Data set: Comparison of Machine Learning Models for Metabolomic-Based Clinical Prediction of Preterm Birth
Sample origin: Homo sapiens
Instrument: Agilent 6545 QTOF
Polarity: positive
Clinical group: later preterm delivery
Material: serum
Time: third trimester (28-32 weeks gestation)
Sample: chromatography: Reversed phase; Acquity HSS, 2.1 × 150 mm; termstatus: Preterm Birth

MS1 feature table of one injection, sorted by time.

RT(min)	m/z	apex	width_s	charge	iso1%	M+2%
4.68	400.219	7.7e2	3	-	-	-
4.68	307.099	6.6e2	3	-	-	-
4.69	233.114	2.5e3	3	1	22	-
4.69	719.408	1.8e3	17	2	78	-
4.69	671.875	6.9e2	19	-	-	-
4.69	593.360	5.4e2	5	-	-	-
4.69	144.549	8.6e2	7	-	-	-
4.70	283.151	1.3e3	6	-	-	-
4.70	672.878	1.2e3	14	-	-	-
4.70	728.914	1.1e3	10	-	-	-
4.70	750.425	7.6e2	20	-	-	-
4.70	279.119	6.5e2	6	-	-	-
4.70	268.190	6.1e2	3	-	-	-
4.70	697.926	6.0e2	10	-	-	-
4.70	727.909	6.2e2	10	-	-	-
4.70	369.198	5.9e2	13	2	50	-
4.70	615.345	5.6e2	23	-	-	-
4.70	266.093	5.4e2	2	-	-	-
4.71	143.036	1.7e3	4	-	-	-
4.71	169.085	1.4e3	4	-	-	-
4.71	291.080	1.3e3	4	-	-	-
4.71	257.135	1.3e3	4	-	-	-
4.71	261.156	9.2e2	3	-	-	-
4.71	531.800	7.7e2	9	2	69	-
4.71	163.549	4.3e3	3	2	13	-
4.71	250.143	2.1e3	4	-	-	-
4.71	728.413	1.5e3	11	1	44	-
4.71	699.440	1.2e3	9	1	46	-
4.71	189.059	9.5e2	3	-	-	-
4.71	285.064	8.0e2	3	-	-	-
4.71	515.207	7.2e2	2	-	-	-
4.71	289.101	7.0e2	3	-	-	-
4.71	670.881	6.5e2	13	-	-	-
4.71	672.375	6.1e2	7	-	-	-
4.72	386.203	3.3e3	4	1	20	-
4.72	471.736	1.6e3	4	2	50	-
4.72	350.224	1.4e3	12	2	47	-
4.72	143.117	1.3e3	3	-	-	-
4.72	805.960	6.6e2	11	-	-	-
4.72	735.921	5.4e2	16	-	-	-
4.73	335.135	1.2e3	3	1	24	-
4.73	211.131	1.2e3	4	-	-	-
4.73	223.110	9.4e2	3	-	-	-
4.73	283.114	6.4e2	12	-	-	-
4.73	783.946	1.4e3	11	2	85	-
4.73	775.444	1.4e3	11	-	-	-
4.73	727.410	8.2e2	13	-	-	-
4.73	697.423	7.0e2	12	-	-	-
4.73	734.421	6.9e2	22	2	58	-
4.73	783.444	6.9e2	12	-	-	-
4.74	452.735	1.1e3	5	2	61	-
4.74	103.054	6.1e2	4	-	-	-
4.74	219.098	9.8e2	7	-	-	-
4.74	265.121	8.4e2	3	-	-	-
4.74	806.460	7.3e2	13	-	-	-
4.74	301.161	6.7e2	9	-	-	-
4.75	216.099	1.1e3	3	-	-	-
4.75	782.944	8.4e2	14	-	-	-
4.75	534.270	5.8e2	3	2	52	-
4.75	677.397	3.4e3	10	1	40	-
4.75	225.109	2.8e3	8	1	15	-
4.75	839.481	1.5e3	11	-	-	-
4.75	774.942	1.3e3	12	1	64	-
4.75	414.234	1.2e3	20	1	28	-
4.75	483.274	1.2e3	14	-	-	-
4.75	642.870	7.2e2	14	1	45	-
4.75	790.953	6.3e2	14	2	110	-
4.75	726.917	5.9e2	15	-	-	-
4.75	921.429	5.8e2	3	-	-	-
4.75	461.218	5.6e2	3	-	-	-
4.75	156.138	5.4e2	3	-	-	-
4.76	383.130	3.5e3	4	1	17	-
4.76	597.765	1.2e3	3	2	63	-
4.76	838.480	8.4e2	16	-	-	-
4.76	411.494	8.4e2	2	3	63	-
4.76	361.147	6.6e2	4	-	-	-
4.76	424.732	5.6e2	11	-	-	-
4.76	753.454	5.5e2	12	-	-	-
4.76	592.345	1.2e3	6	1	45	-
4.76	608.756	9.8e2	3	2	59	-
4.76	343.135	9.0e2	4	-	-	-
4.76	733.423	8.0e2	23	-	-	-
4.76	238.142	6.5e2	3	-	-	-
4.77	831.479	1.0e3	14	-	-	-
4.77	726.414	7.8e2	12	-	-	-
4.77	363.477	7.8e2	3	-	-	-
4.77	536.729	7.1e2	3	-	-	-
4.77	845.489	6.5e2	19	2	53	-
4.78	253.140	2.0e3	7	1	18	-
4.78	830.476	1.6e3	14	2	76	-
4.78	525.739	1.4e3	3	2	58	-
4.78	405.758	1.3e3	11	2	54	-
4.78	587.336	8.5e2	12	-	-	-
4.78	790.457	6.2e2	19	-	-	-
4.78	427.740	6.1e2	14	2	56	-
4.78	218.115	7.3e2	3	-	-	-
4.78	416.749	6.7e2	11	2	65	-
4.79	653.333	1.3e3	3	1	39	-
4.79	839.982	1.2e3	9	2	61	-
4.79	126.593	9.9e2	4	-	-	-
4.79	338.161	9.2e2	3	-	-	-
4.79	554.249	6.7e2	3	2	60	-
4.79	643.370	6.6e2	13	-	-	-
4.79	846.988	6.1e2	13	-	-	-
4.79	209.114	2.9e3	4	1	12	-
4.79	121.088	2.5e3	3	-	-	-
4.79	261.067	8.8e2	3	-	-	-
4.79	234.148	8.6e2	3	-	-	-
4.79	273.159	7.0e2	3	-	-	-
4.79	111.525	5.7e2	2	-	-	-
4.79	132.039	5.4e2	3	-	-	-
4.80	255.120	2.9e3	5	1	11	-
4.80	895.014	1.2e3	11	-	-	-
4.80	861.995	6.6e2	11	-	-	-
4.80	838.977	6.3e2	11	-	-	-
4.80	391.192	1.2e3	6	-	-	-
4.80	698.404	9.5e2	14	-	-	-
4.80	837.483	7.5e2	17	-	-	-
4.81	269.135	4.0e3	5	1	13	-
4.81	655.278	1.3e3	3	2	57	-
4.81	886.010	1.1e3	11	1	67	-
4.81	345.150	1.0e3	4	-	-	-
4.81	449.837	7.9e2	3	3	61	-
4.81	792.198	7.3e2	4	-	-	-
4.81	917.526	6.3e2	15	-	-	-
4.81	666.269	1.4e3	3	2	71	-
4.81	950.549	1.1e3	12	-	-	-
4.81	459.244	9.8e2	3	2	50	-
4.81	791.798	8.0e2	5	-	-	-
4.81	896.018	6.7e2	13	-	-	-
4.81	684.852	6.4e2	4	-	-	-
4.81	638.382	6.0e2	23	-	-	-
4.81	781.949	5.7e2	14	-	-	-
4.82	306.205	2.0e3	3	1	19	-
4.82	161.057	1.9e3	3	-	-	-
4.82	197.078	1.3e3	4	-	-	-
4.82	864.407	1.1e3	4	1	40	-
4.82	260.138	1.0e3	3	-	-	-
4.82	685.100	9.8e2	3	2	44	-
4.82	685.354	9.1e2	3	-	-	-
4.82	215.125	8.0e2	5	-	-	-
4.82	791.997	7.9e2	5	-	-	-
4.82	483.775	7.3e2	13	-	-	-
4.82	698.904	6.6e2	12	-	-	-
4.83	895.516	1.3e3	11	1	34	-
4.83	886.512	1.2e3	13	-	-	-
4.83	676.668	1.2e3	3	3	92	-
4.83	122.057	1.1e3	5	-	-	-
4.83	894.014	6.5e2	17	2	113	-
4.83	272.185	6.3e2	3	-	-	-
4.83	318.164	1.8e3	3	2	34	-
4.83	902.524	6.3e2	18	-	-	-
4.83	950.046	6.2e2	14	-	-	-
4.83	917.027	6.0e2	13	-	-	-
4.84	613.338	2.3e3	3	1	27	-
4.84	580.344	1.6e3	4	1	30	22
4.84	123.080	1.3e3	5	-	-	-
4.84	475.323	1.1e3	3	-	-	-
4.84	197.116	6.2e2	6	-	-	-
4.84	594.343	1.7e3	16	-	-	-
4.84	941.544	1.2e3	14	1	79	-
4.84	233.115	8.1e2	5	-	-	-
4.85	421.239	3.5e3	5	1	22	-
4.85	788.465	2.0e3	15	1	58	-
4.85	317.155	1.1e3	10	-	-	-
4.85	455.261	8.0e2	3	-	-	-
4.85	224.126	7.3e2	3	-	-	-
4.85	837.984	6.3e2	17	-	-	-
4.85	973.063	5.8e2	12	-	-	-
4.85	95.086	5.8e2	8	-	-	-
4.85	525.302	1.2e3	19	-	-	-
4.85	951.050	1.1e3	11	2	64	-
4.85	201.111	8.9e2	4	-	-	-
4.86	247.054	1.5e3	4	-	-	-
4.86	516.826	9.7e2	14	-	-	-
4.86	273.129	9.1e2	5	-	-	-
4.86	583.350	7.4e2	17	-	-	-
4.86	527.817	7.2e2	14	2	79	-
4.86	846.506	4.0e3	18	-	-	-
4.86	297.179	1.9e3	4	-	-	-
4.86	538.808	1.5e3	16	1	25	-
4.86	141.536	6.2e2	5	-	-	-
4.87	957.573	2.8e3	17	1	50	-
4.87	942.046	1.1e3	11	1	53	-
4.87	461.292	1.1e3	14	2	57	-
4.87	98.044	7.8e2	3	-	-	-
4.87	472.283	7.8e2	15	-	-	-
4.87	997.078	6.9e2	13	-	-	-
4.87	355.210	6.8e2	3	-	-	-
4.87	948.550	5.9e2	17	2	102	-
4.87	749.447	5.7e2	17	-	-	-
4.87	212.126	5.5e2	8	-	-	-
4.88	207.098	2.5e3	4	-	-	-
4.88	753.938	7.7e2	13	-	-	-
4.88	257.100	6.9e2	5	-	-	-
4.88	172.133	5.8e2	9	-	-	-
4.88	271.060	5.5e2	4	-	-	-
4.88	847.508	1.8e3	19	-	-	-
4.88	655.734	7.5e2	10	-	-	-
4.88	902.020	5.7e2	16	-	-	-
4.89	697.360	9.1e2	3	-	-	-
4.89	650.734	5.9e2	9	-	-	-
4.89	704.418	5.7e2	13	-	-	-
4.89	257.135	5.6e2	6	-	-	-
4.89	543.313	5.5e2	21	-	-	-
4.89	372.224	1.5e3	4	1	19	-
4.89	360.174	1.3e3	4	2	38	-
4.90	352.164	3.3e3	3	1	19	-
4.90	649.876	1.5e3	15	-	-	-
4.90	539.312	1.2e3	14	-	-	-
4.90	997.579	1.1e3	11	2	60	-
4.90	162.089	1.0e3	3	-	-	-
4.90	315.136	8.0e2	4	-	-	-
4.90	140.107	1.4e3	3	-	-	-
4.90	900.529	8.7e2	19	-	-	-
4.90	754.438	7.3e2	13	-	-	-
4.90	865.006	7.1e2	13	-	-	-
4.90	700.412	5.4e2	16	-	-	-
4.91	181.084	3.3e3	7	1	21	-
4.91	153.055	2.2e3	4	-	-	-
4.91	703.413	1.0e3	11	-	-	-
4.91	265.140	5.5e2	8	-	-	-
4.92	899.532	1.2e3	17	-	-	-
4.92	594.844	1.2e3	15	2	46	-
4.92	167.106	7.8e2	4	-	-	-
4.92	517.327	6.4e2	14	-	-	-
4.92	483.289	1.5e3	3	1	25	-
4.93	243.119	2.6e3	9	1	14	-
4.93	340.177	2.1e3	3	2	30	-
4.93	199.093	1.1e3	4	-	-	-
4.93	572.359	8.2e2	15	-	-	-
4.94	650.380	1.3e3	16	-	-	-
4.94	657.368	1.2e3	3	-	-	-
4.94	809.472	7.5e2	15	2	89	-
4.94	865.506	7.0e2	15	2	54	-
4.94	297.093	6.3e2	3	-	-	-
4.94	844.490	5.7e2	27	-	-	-
4.94	217.154	3.0e3	4	1	12	-
4.94	182.190	9.2e2	4	-	-	-
4.94	971.370	6.1e2	3	-	-	-
4.95	486.189	7.3e2	3	2	54	-
4.95	572.861	5.7e2	14	-	-	-
4.95	601.350	5.4e2	15	-	-	-
4.96	435.218	6.7e2	7	-	-	-
4.96	178.086	1.1e3	4	-	-	-
4.96	238.143	6.6e2	3	-	-	-
4.96	345.187	6.2e2	8	-	-	-
4.97	169.086	1.6e3	3	-	-	-
4.97	109.064	1.5e3	4	-	-	-
4.97	183.101	7.7e2	4	-	-	-
4.97	274.155	7.0e2	3	-	-	-
4.97	920.539	6.5e2	12	2	99	-
4.97	124.533	6.0e2	3	-	-	-
4.97	140.094	3.7e3	3	-	-	-
4.97	636.370	8.4e2	20	-	-	-
4.97	121.089	7.2e2	3	-	-	-
4.97	627.894	6.7e2	12	-	-	-
4.97	802.478	6.5e2	23	-	-	-
4.97	140.596	6.5e2	4	-	-	-
4.98	382.188	1.4e3	3	2	33	-
4.98	705.912	1.4e3	14	2	55	-
4.99	465.265	2.1e3	5	1	21	-
4.99	213.146	1.4e3	3	-	-	-
4.99	210.110	5.9e2	4	-	-	-
4.99	211.131	1.4e3	5	-	-	-
5.00	705.412	1.8e3	15	1	42	-
5.00	165.088	1.7e3	4	-	-	-
5.00	760.944	1.4e3	13	-	-	-
5.00	683.425	6.2e2	13	2	73	-
5.00	860.511	5.4e2	23	-	-	-
5.00	179.064	3.2e3	4	1	13	-
5.01	281.098	1.2e3	4	-	-	-
5.01	814.481	8.0e2	14	1	66	-
5.01	164.557	7.0e2	4	-	-	-
5.01	880.017	5.4e2	24	-	-	-
5.01	231.122	1.5e3	4	-	-	-
5.01	639.386	5.6e2	18	-	-	-
5.02	372.224	1.2e3	3	-	-	-
5.02	175.073	1.0e3	3	-	-	-
5.02	691.413	8.6e2	20	-	-	-
5.02	747.439	7.1e2	20	-	-	-
5.02	816.480	1.8e3	14	2	86	-
5.02	761.448	1.6e3	14	1	29	-
5.02	701.393	6.3e2	4	-	-	-
5.02	767.952	5.5e2	17	2	113	-
5.02	223.130	5.4e2	5	-	-	-
5.03	362.189	1.8e3	4	2	35	-
5.03	213.110	9.9e2	5	-	-	-
5.04	712.418	6.2e2	15	-	-	-
5.04	925.547	6.0e2	21	-	-	-
5.04	873.513	5.6e2	24	-	-	-
5.04	872.012	1.6e3	13	-	-	-
5.04	761.948	8.7e2	12	2	55	-
5.04	219.062	5.4e2	3	-	-	-
5.05	153.090	2.0e3	4	-	-	-
5.05	111.080	3.9e3	4	1	8	-
5.05	225.109	3.9e3	5	1	12	-
5.05	361.182	1.3e3	8	-	-	-
5.05	171.101	8.4e2	4	-	-	-
5.06	114.091	2.1e3	3	-	-	-
5.06	125.541	7.3e2	4	-	-	-
5.06	188.128	5.7e2	3	-	-	-
5.07	858.505	5.7e2	23	-	-	-
5.07	199.094	3.8e3	3	1	8	-
5.07	219.098	2.0e3	4	-	-	-
5.07	872.515	1.7e3	13	2	55	-
5.07	879.019	6.3e2	14	-	-	-
5.07	479.244	5.7e2	6	-	-	-
5.08	404.200	1.1e3	4	2	43	-
5.08	158.063	6.1e2	3	-	-	-
5.08	401.176	2.4e3	4	1	21	-
5.08	983.582	1.4e3	13	-	-	-
5.08	150.089	8.7e2	8	-	-	-
5.08	984.083	8.1e2	13	-	-	-
5.08	934.552	6.6e2	15	-	-	-
5.09	927.548	1.6e3	14	2	97	-
5.09	297.179	9.9e2	4	-	-	-
5.09	823.485	7.4e2	13	-	-	-
5.09	244.107	6.2e2	4	-	-	-
5.09	523.270	5.7e2	7	2	45	-
5.09	266.173	5.5e2	4	-	-	-
5.10	928.550	1.1e3	13	-	-	-
5.10	135.080	6.2e2	3	-	-	-
5.10	139.022	1.1e3	4	-	-	-
5.10	983.081	1.1e3	12	-	-	-
5.10	317.156	7.7e2	3	-	-	-
5.10	359.166	6.2e2	5	-	-	-
5.11	251.184	1.6e3	5	-	-	-
5.11	177.088	1.6e3	4	-	-	-
5.11	509.291	1.2e3	5	1	29	-
5.11	159.536	1.1e3	3	-	-	-
5.11	335.136	1.1e3	5	-	-	-
5.11	145.070	1.0e3	6	-	-	-
5.11	212.059	9.3e2	6	-	-	-
5.11	984.582	5.6e2	18	-	-	-
5.11	384.203	1.1e3	3	2	43	-
5.12	104.043	8.3e2	6	-	-	-
5.12	221.078	6.1e2	5	-	-	-
5.12	189.088	2.4e3	3	-	-	-
5.12	213.146	1.6e3	4	-	-	-
5.12	124.557	1.4e3	7	-	-	-
5.13	267.994	9.0e2	9	-	-	-
5.13	125.096	7.5e2	6	-	-	-
5.14	232.985	2.6e3	8	-	-	-
5.15	483.292	9.3e2	4	1	41	-
5.15	426.213	8.2e2	3	2	39	-
5.15	545.284	7.0e2	5	2	51	-
5.15	879.521	6.8e2	15	-	-	-
5.15	287.145	9.9e2	14	-	-	-
5.15	594.359	8.7e2	4	-	-	-
5.16	109.101	6.9e2	5	-	-	-
5.17	165.088	6.1e2	5	-	-	-
5.18	247.093	1.5e3	4	-	-	-
5.18	157.133	1.1e3	3	-	-	-
5.19	297.180	1.5e3	4	-	-	-
5.19	256.164	1.4e3	3	-	-	-
5.19	406.215	1.2e3	4	-	-	-
5.19	163.549	7.7e2	3	-	-	-
5.20	249.109	1.5e3	6	-	-	-
5.20	313.125	1.4e3	4	-	-	-
5.20	567.297	8.3e2	5	-	-	-
5.20	240.120	3.3e3	3	-	-	-
5.21	164.104	1.4e3	3	-	-	-
5.21	267.155	1.4e3	3	-	-	-
5.21	131.085	8.6e2	4	-	-	-
5.21	553.317	7.3e2	5	-	-	-
5.22	317.192	4.0e3	9	1	16	-
5.22	263.124	1.5e3	4	-	-	-
5.22	405.207	1.2e3	8	-	-	-
5.22	188.083	1.1e3	4	-	-	-
5.22	448.226	5.4e2	3	-	-	-
5.23	207.098	3.6e3	4	1	11	-
5.23	107.512	1.5e3	4	-	-	-
5.23	86.999	5.6e2	3	-	-	-
5.23	135.044	2.1e3	4	-	-	-
5.24	194.117	1.1e3	3	-	-	-
5.24	217.106	7.1e2	4	-	-	-
5.25	291.111	4.1e3	10	1	12	-
5.25	131.107	6.0e2	9	-	-	-
5.25	308.100	5.4e2	6	-	-	-
5.25	207.158	2.9e3	9	1	14	-
5.26	403.192	1.1e3	4	-	-	-
5.26	266.174	1.0e3	3	-	-	-
5.26	312.143	7.8e2	5	-	-	-
5.26	255.120	3.0e3	5	1	15	-
5.26	123.057	2.7e3	9	-	-	-
5.26	589.310	8.1e2	5	2	64	-
5.26	728.749	7.7e2	4	2	67	-
5.27	130.123	2.9e3	3	-	-	-
5.27	135.080	1.2e3	4	-	-	-
5.27	731.756	8.3e2	4	2	69	-
5.27	284.184	6.0e2	4	-	-	-
5.27	283.114	2.6e3	4	1	14	-
5.27	428.228	6.8e2	3	-	-	-
5.29	295.150	2.0e3	11	-	-	-
5.29	386.240	1.1e3	5	-	-	-
5.29	497.307	7.9e2	7	-	-	-
5.30	321.130	3.2e3	7	-	-	-
5.31	271.151	2.6e3	5	1	12	-
5.31	353.119	1.8e3	3	-	-	-
